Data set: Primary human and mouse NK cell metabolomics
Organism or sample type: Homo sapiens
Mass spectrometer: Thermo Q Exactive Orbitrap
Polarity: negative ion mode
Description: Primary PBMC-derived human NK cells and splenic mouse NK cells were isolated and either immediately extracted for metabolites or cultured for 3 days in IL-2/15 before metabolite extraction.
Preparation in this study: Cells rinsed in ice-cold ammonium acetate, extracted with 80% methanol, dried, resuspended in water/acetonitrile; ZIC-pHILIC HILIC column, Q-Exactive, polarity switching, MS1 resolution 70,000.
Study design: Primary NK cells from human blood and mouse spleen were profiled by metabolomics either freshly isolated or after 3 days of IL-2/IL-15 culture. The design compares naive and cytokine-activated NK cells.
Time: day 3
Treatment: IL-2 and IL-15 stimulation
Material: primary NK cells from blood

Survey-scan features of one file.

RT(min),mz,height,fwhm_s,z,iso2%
0.26,166.016,6.8e3,23,-,-
0.32,79.955,5.6e4,16,-,-
0.38,155.089,6.2e3,43,-,-
0.43,138.986,6.0e3,33,-,-
0.54,147.066,7.3e3,62,-,-
0.59,166.064,1.2e4,62,-,-
0.59,95.012,5.9e3,43,-,-
0.70,290.028,3.5e4,85,-,-
0.70,319.897,7.2e3,76,-,-
0.70,433.946,5.7e3,16,-,-
0.70,144.966,5.4e3,39,-,-
0.70,187.132,5.2e3,39,-,-
0.76,171.999,6.3e3,53,-,-
0.76,139.075,6.3e3,46,-,-
0.81,125.898,9.1e3,49,-,-
0.81,567.022,6.4e3,46,-,-
0.87,137.023,6.2e3,43,-,-
0.87,173.956,5.6e3,30,-,-
0.92,400.865,6.1e3,62,-,-
0.92,122.031,5.8e3,49,-,-
0.92,297.915,5.7e3,16,-,-
0.92,211.059,5.4e3,49,-,-
0.98,137.985,6.0e3,49,-,-
0.98,180.101,5.6e3,23,-,-
1.03,194.938,6.1e3,62,-,-
1.03,154.060,5.9e3,26,-,-
1.09,81.044,8.7e3,39,-,-
1.09,350.304,7.2e3,72,-,-
1.09,287.991,5.6e3,29,-,-
1.09,146.044,5.3e3,20,-,-
1.14,145.085,6.1e3,62,-,-
1.14,202.071,5.7e3,20,-,-
1.14,141.922,5.5e3,49,-,-
1.20,166.047,4.0e4,56,-,-
1.20,410.039,7.8e3,72,-,-
1.20,106.917,6.1e3,23,-,-
1.20,135.055,6.0e3,56,-,-
1.25,167.052,2.8e4,49,-,-
1.25,310.128,6.8e3,20,-,-
1.25,364.356,6.5e3,66,-,-
1.25,413.054,6.4e3,23,-,-
1.25,134.971,5.5e3,30,-,-
1.30,316.878,9.4e3,30,-,-
1.30,229.052,9.2e3,26,-,-
1.30,331.972,8.7e3,33,-,-
1.30,97.064,5.8e3,62,-,-
1.36,246.056,1.4e5,36,-,-
1.36,329.975,2.1e4,39,-,-
1.36,435.098,6.9e3,23,-,-
1.36,221.117,6.4e3,56,-,-
1.36,248.893,6.0e3,16,-,-
1.41,224.011,7.9e4,36,-,-
1.41,248.053,5.0e4,36,-,-
1.41,226.008,2.7e4,39,-,-
1.41,92.926,1.4e4,20,-,-
1.41,168.834,1.3e4,36,-,-
1.41,94.923,8.8e3,23,-,-
1.41,210.930,8.6e3,23,-,-
1.41,256.911,8.4e3,26,-,-
1.47,417.177,2.5e4,36,-,-
1.62,913.575,2.2e5,17,-,-
1.62,185.116,2.2e5,30,-,-
1.62,678.395,2.0e5,14,-,-
1.62,367.355,1.9e5,12,-,-
1.62,365.340,1.9e5,12,-,-
1.62,331.262,1.4e5,12,-,-
1.62,595.491,1.3e5,14,-,-
1.67,313.237,2.0e5,14,-,-
1.67,145.049,1.9e5,17,-,-
1.67,740.518,1.6e5,17,-,-
1.67,695.461,1.4e5,17,-,-
1.67,199.132,1.3e5,26,-,-
1.67,311.221,1.1e5,17,-,-
1.67,85.172,1.0e5,23,-,-
1.72,241.071,2.2e5,17,-,-
1.72,239.058,2.0e5,14,-,-
1.72,894.574,2.0e5,14,-,-
1.72,223.027,1.7e5,17,-,-
1.72,671.462,1.7e5,11,-,-
1.72,93.618,1.7e5,11,-,-
1.72,830.583,1.3e5,11,-,-
1.72,233.153,1.1e5,23,-,-
1.72,250.143,8.7e4,17,-,-
1.72,826.556,8.0e4,17,-,-
1.76,340.078,2.1e5,9,-,-
1.76,253.143,2.1e5,11,-,-
1.76,211.132,2.1e5,14,-,-
1.76,396.104,2.0e5,12,-,-
1.76,692.447,1.5e5,11,-,-
1.76,213.148,1.3e5,14,-,-
1.76,136.890,1.3e5,33,-,-
1.76,697.476,1.2e5,14,-,-
1.76,806.551,1.2e5,12,-,-
1.76,699.491,1.1e5,20,-,-
1.76,91.176,9.3e4,24,-,-
1.76,606.374,8.8e4,14,-,-
1.76,721.474,8.4e4,12,-,-
1.76,94.066,8.0e4,15,-,-
1.76,777.559,5.8e4,30,-,-
1.81,235.120,2.3e5,18,-,-
1.81,524.296,2.3e5,12,-,-
1.81,654.358,2.3e5,9,-,-
1.81,735.525,1.9e5,12,1,-
1.81,761.541,1.9e5,12,1,-
1.81,155.106,1.9e5,18,-,-
1.81,620.390,1.6e5,12,-,-
1.81,265.107,1.5e5,15,-,-
1.81,592.359,1.4e5,12,-,-
1.81,457.233,1.3e5,15,-,-
1.81,616.468,1.3e5,18,1,-
1.81,212.164,1.1e5,18,-,-
1.81,673.477,9.9e4,18,-,-
1.81,804.572,8.8e4,15,-,-
1.81,857.605,8.0e4,18,-,-
1.86,198.148,1.1e5,15,-,-
1.91,163.075,2.2e5,12,-,-
1.91,481.244,1.5e5,9,-,-
1.91,849.599,1.2e5,21,-,-
1.91,778.570,1.0e5,43,-,-
1.91,170.117,9.0e4,19,-,-
1.91,99.043,7.6e4,13,-,-
1.91,791.587,5.3e4,22,-,-
1.91,823.582,5.2e4,16,-,-
1.91,898.612,4.9e4,16,-,-
1.91,112.959,4.4e4,166,-,-
1.97,102.054,1.7e5,13,-,-
1.97,173.116,1.5e5,16,-,-
1.97,107.048,1.2e5,10,-,-
1.97,238.126,9.1e4,22,-,-
1.97,201.112,7.5e4,16,-,-
1.97,873.664,5.4e4,32,-,-
1.97,807.591,4.5e4,19,-,-
2.01,141.090,2.2e5,16,-,-
2.01,185.080,2.0e5,13,-,-
2.01,173.080,1.8e5,10,-,-
2.01,139.075,1.5e5,13,-,-
2.01,183.101,1.5e5,13,-,-
2.01,159.101,1.4e5,16,-,-
2.01,127.075,1.1e5,22,-,-
2.01,171.064,9.1e4,54,-,-
2.01,213.075,8.8e4,16,-,-
2.01,169.085,8.7e4,16,-,-
2.01,201.075,8.6e4,13,-,-
2.01,196.023,8.4e4,10,-,-
2.01,215.091,8.3e4,10,-,-
2.01,199.059,7.5e4,19,-,-
2.01,227.091,7.3e4,26,-,-
2.01,125.059,7.3e4,16,-,-
2.01,155.069,7.0e4,16,-,-
2.01,152.034,6.6e4,389,-,-
2.01,226.107,6.4e4,13,-,-
2.01,125.095,6.2e4,16,-,-
2.01,191.018,5.5e4,19,-,-
2.01,185.044,4.9e4,10,-,-
2.01,93.033,4.8e4,169,-,-
2.01,229.070,4.3e4,23,-,-
2.01,152.070,4.0e4,10,-,-
2.01,243.086,3.8e4,16,-,-
2.01,239.091,3.8e4,13,-,-
2.01,216.122,3.2e4,16,-,-
2.01,208.096,3.1e4,42,-,-
2.07,140.070,1.6e5,59,-,-
2.07,190.053,1.5e5,29,-,-
2.07,156.065,3.9e4,23,-,-
2.13,139.005,1.4e5,169,-,-
2.13,261.065,1.0e5,10,-,-
2.13,377.140,6.6e4,156,-,-
2.13,178.049,5.0e4,45,-,-
2.13,178.901,4.6e4,126,-,-
2.13,166.047,4.0e4,48,-,-
2.13,253.085,3.9e4,163,-,-
2.13,168.028,3.6e4,13,-,-
2.13,137.023,3.5e4,16,-,-
2.13,227.102,2.8e4,19,-,-
2.13,118.049,2.1e4,32,-,-
2.13,249.148,2.0e4,263,-,-
2.13,128.008,1.7e4,16,-,-
2.13,240.086,1.4e4,26,-,-
2.18,203.000,1.6e5,13,-,-
2.18,151.038,1.5e5,13,-,-
2.18,146.023,7.3e4,45,-,-
2.18,171.010,6.1e4,16,-,-
2.18,103.038,2.7e4,13,-,-
2.18,240.097,2.4e4,19,-,-
2.18,209.089,2.3e4,23,-,-
2.18,350.305,1.6e4,49,-,-
2.18,139.038,1.3e4,88,-,-
2.18,97.028,1.2e4,107,-,-
2.18,206.948,1.0e4,13,-,-
2.24,148.999,1.7e5,10,-,-
2.24,74.989,1.1e5,16,-,-
2.24,172.039,2.6e4,13,-,-
2.24,194.081,9.2e3,32,-,-
2.29,241.071,7.0e4,16,-,-
2.29,117.927,3.1e4,107,-,-
2.29,92.020,2.7e4,13,-,-
2.34,181.990,8.4e4,16,-,-
2.34,393.039,2.5e4,16,-,-
2.34,222.160,1.7e4,26,-,-
2.40,173.985,6.0e4,13,-,-
2.40,195.904,2.2e4,169,-,-
2.45,352.039,1.9e5,19,-,-
2.45,194.904,1.3e5,175,-,-
2.45,79.955,9.0e4,123,-,-
2.45,170.831,3.1e4,45,-,-
2.45,164.953,2.3e4,166,-,-
2.45,564.071,2.2e4,16,-,-
2.45,85.003,2.1e4,208,-,-
2.45,331.264,1.8e4,146,-,-
2.45,99.018,1.7e4,113,-,-
2.45,168.834,1.7e4,55,-,-
2.45,438.023,1.6e4,13,-,-
2.45,110.034,1.6e4,88,-,-
2.45,473.280,1.4e4,65,-,-
2.45,108.055,1.0e4,49,-,-
2.50,564.133,1.5e5,19,1,-
2.50,729.083,1.0e5,13,1,-
2.50,415.021,9.9e4,19,1,-
2.50,176.019,9.8e4,19,-,-
2.50,411.005,8.1e4,16,-,-
2.50,586.115,5.7e4,16,1,-
2.50,480.992,3.3e4,16,-,-
2.50,88.262,3.3e4,16,-,-
2.50,109.028,3.2e4,13,-,-
2.50,391.002,3.1e4,16,-,-
2.50,413.002,2.9e4,16,-,-
2.50,417.177,2.6e4,58,-,-
2.50,432.986,2.1e4,13,-,-
2.50,327.231,1.3e4,23,-,-
2.50,138.091,1.3e4,117,-,-
2.50,286.910,1.2e4,32,-,-
2.50,325.154,1.1e4,22,-,-
2.50,181.016,8.6e3,29,-,-
2.56,406.315,6.4e4,19,1,-
2.56,117.054,4.7e4,49,-,-
2.56,261.148,1.9e4,179,-,-
2.56,139.936,1.7e4,143,-,-
2.56,89.041,1.7e4,139,-,-
2.56,172.828,1.5e4,35,-,-
2.56,131.015,1.4e4,45,-,-
2.56,142.956,1.4e4,13,-,-
2.56,126.000,1.2e4,26,-,-
2.56,156.011,9.9e3,97,-,-
2.61,133.990,8.0e4,16,-,-
2.61,137.081,4.4e4,23,-,-
2.61,144.044,3.7e4,19,-,-
2.67,125.898,1.8e5,16,-,-
2.67,165.076,7.5e4,29,-,-
2.67,135.969,3.0e4,19,-,-
2.67,105.934,2.8e4,13,-,-
2.67,143.914,2.1e4,23,-,-
2.67,114.932,1.8e4,55,-,-
2.67,211.059,1.5e4,13,-,-
2.67,328.166,1.4e4,45,-,-
2.72,167.835,2.3e5,16,-,-
2.72,171.830,1.5e5,16,-,-
2.72,132.928,1.0e5,13,-,-
2.72,136.861,9.9e4,16,-,-
2.72,138.969,7.6e4,13,-,-
2.72,127.896,5.9e4,13,-,-
2.72,223.796,5.8e4,13,-,-
2.72,173.827,3.8e4,13,-,-
2.72,229.037,1.5e4,26,-,-
2.72,151.050,1.3e4,98,-,-
2.72,261.080,1.1e4,19,-,-
2.77,96.958,5.1e4,26,-,-
2.77,226.008,2.1e4,52,-,-
2.77,316.878,8.7e3,23,-,-
2.83,224.011,6.1e4,52,-,-
2.83,152.984,2.3e4,16,-,-
2.83,189.032,2.1e4,42,-,-
2.83,227.055,1.7e4,72,-,-
2.83,308.052,1.2e4,29,-,-
2.83,125.023,1.0e4,104,-,-
2.83,264.004,9.0e3,23,-,-
2.83,275.112,8.5e3,13,-,-
2.88,124.990,1.3e5,16,-,-
2.88,230.011,3.3e4,16,-,-
2.88,203.048,1.7e4,42,-,-
2.88,176.037,1.7e4,45,-,-
2.88,329.975,1.4e4,49,-,-
2.88,246.896,1.3e4,39,-,-
2.88,181.060,1.1e4,13,-,-
2.88,180.924,9.9e3,26,-,-
2.88,251.030,9.8e3,65,-,-
2.88,155.033,8.4e3,26,-,-
2.94,147.064,4.0e4,39,-,-
2.94,168.997,2.3e4,16,-,-
2.94,254.696,2.3e4,16,-,-
2.94,150.987,1.6e4,16,-,-
2.94,88.047,1.1e4,49,-,-
2.94,268.070,1.0e4,46,-,-
2.94,243.159,1.0e4,16,-,-
2.94,140.964,8.9e3,33,-,-
2.99,138.054,1.3e5,20,-,-
2.99,345.124,1.3e5,13,-,-
2.99,122.059,6.5e4,20,-,-
2.99,350.015,4.1e4,16,-,-
2.99,167.052,3.3e4,91,-,-
2.99,379.152,2.9e4,13,-,-
2.99,190.047,2.4e4,13,-,-
2.99,93.044,2.3e4,33,-,-
2.99,145.049,2.2e4,169,-,-
2.99,230.039,2.0e4,16,-,-
2.99,357.108,1.7e4,16,-,-
2.99,204.042,1.7e4,13,-,-
2.99,501.662,1.5e4,13,-,-
2.99,379.089,1.4e4,13,-,-
2.99,124.050,1.0e4,43,-,-
2.99,154.060,8.3e3,56,-,-
3.05,164.034,2.5e4,26,-,-
3.05,208.063,2.3e4,39,-,-
3.05,108.044,2.3e4,36,-,-
3.05,153.054,1.2e4,17,-,-
3.05,197.066,1.1e4,36,-,-
3.05,203.054,1.0e4,36,-,-
3.05,185.963,9.5e3,56,-,-
3.05,222.913,7.9e3,46,-,-
3.10,216.051,4.1e4,17,-,-
3.10,272.017,3.4e4,120,-,-
3.10,255.087,2.7e4,36,-,-
3.10,144.065,2.5e4,62,-,-
3.10,290.027,2.3e4,139,-,-
3.10,191.081,1.2e4,30,-,-
3.10,180.956,8.9e3,33,-,-
3.10,171.958,8.3e3,33,-,-
3.15,95.060,1.3e5,13,-,-
3.15,215.045,7.4e4,156,-,-
3.15,248.996,4.9e4,23,-,-
3.15,203.000,3.5e4,16,-,-
3.15,321.010,2.1e4,78,-,-
3.15,140.976,2.1e4,120,-,-
3.15,120.044,9.2e3,49,-,-
3.21,206.045,1.3e5,172,-,-
3.21,188.938,6.4e4,120,-,-
3.21,312.009,5.7e4,107,-,-
3.21,355.096,5.7e4,146,-,-
3.21,228.930,5.3e4,78,-,-
3.21,377.981,3.4e4,75,-,-
3.21,206.948,1.5e4,81,-,-
3.21,149.045,1.5e4,33,-,-
3.21,250.035,1.4e4,120,-,-
3.21,260.927,1.3e4,72,-,-
3.21,461.059,1.2e4,75,-,-
3.21,417.973,1.1e4,49,-,-
3.21,255.038,9.5e3,43,-,-
3.21,187.107,9.3e3,33,-,-
3.21,312.170,7.3e3,42,-,-
3.21,246.928,7.1e3,23,-,-
3.27,198.953,7.7e4,182,-,-
3.27,122.966,5.9e4,175,-,-
3.27,162.959,2.8e4,72,-,-
3.27,204.065,2.0e4,26,-,-
3.27,395.088,2.0e4,114,-,-
3.27,154.013,1.6e4,20,-,-
3.27,294.902,1.4e4,62,-,-
3.27,156.942,1.2e4,75,-,-
3.27,264.053,1.1e4,16,-,-
3.27,244.904,1.1e4,46,-,-
3.27,360.886,9.0e3,56,-,-
3.27,194.938,8.5e3,59,-,-
3.32,213.010,9.2e4,52,-,-
3.32,103.038,5.3e4,43,-,-
3.32,96.991,2.3e4,162,-,-
3.32,271.226,1.5e4,179,-,-
3.32,219.938,1.3e4,78,-,-
3.32,128.008,1.2e4,81,-,-
3.32,195.076,1.2e4,43,-,-
3.32,207.086,1.1e4,23,-,-
3.32,195.051,8.8e3,23,-,-
3.32,279.905,7.7e3,39,-,-
3.37,136.990,7.8e4,26,-,-
3.37,220.934,4.5e4,133,-,-
3.37,298.912,2.5e4,117,-,-
3.37,320.894,2.5e4,81,-,-
3.37,204.911,2.1e4,110,-,-
3.37,302.065,1.5e4,23,-,-
3.37,387.995,1.4e4,91,-,-
3.37,217.118,1.3e4,16,-,-
3.37,116.049,1.1e4,26,-,-
3.37,114.054,1.0e4,78,-,-
3.37,358.878,9.4e3,39,-,-
3.37,214.008,9.2e3,33,-,-
3.43,212.001,2.3e5,16,-,-
3.43,166.047,3.1e4,94,-,-
3.43,409.111,2.5e4,30,-,-
3.43,158.044,2.3e4,20,-,-
3.43,103.997,1.2e4,97,-,-
3.43,283.064,1.1e4,13,-,-
3.43,288.070,1.0e4,20,-,-
3.43,258.144,9.0e3,23,-,-
3.43,431.093,8.7e3,16,-,-
3.43,420.167,8.3e3,39,-,-
3.43,179.033,7.1e3,16,-,-
3.49,127.050,1.1e5,30,-,-
3.49,139.049,1.0e5,30,-,-
3.49,200.001,7.5e4,20,-,-
3.49,260.061,4.9e4,30,-,-
3.49,387.130,4.5e4,30,-,-
3.49,242.051,3.7e4,30,-,-
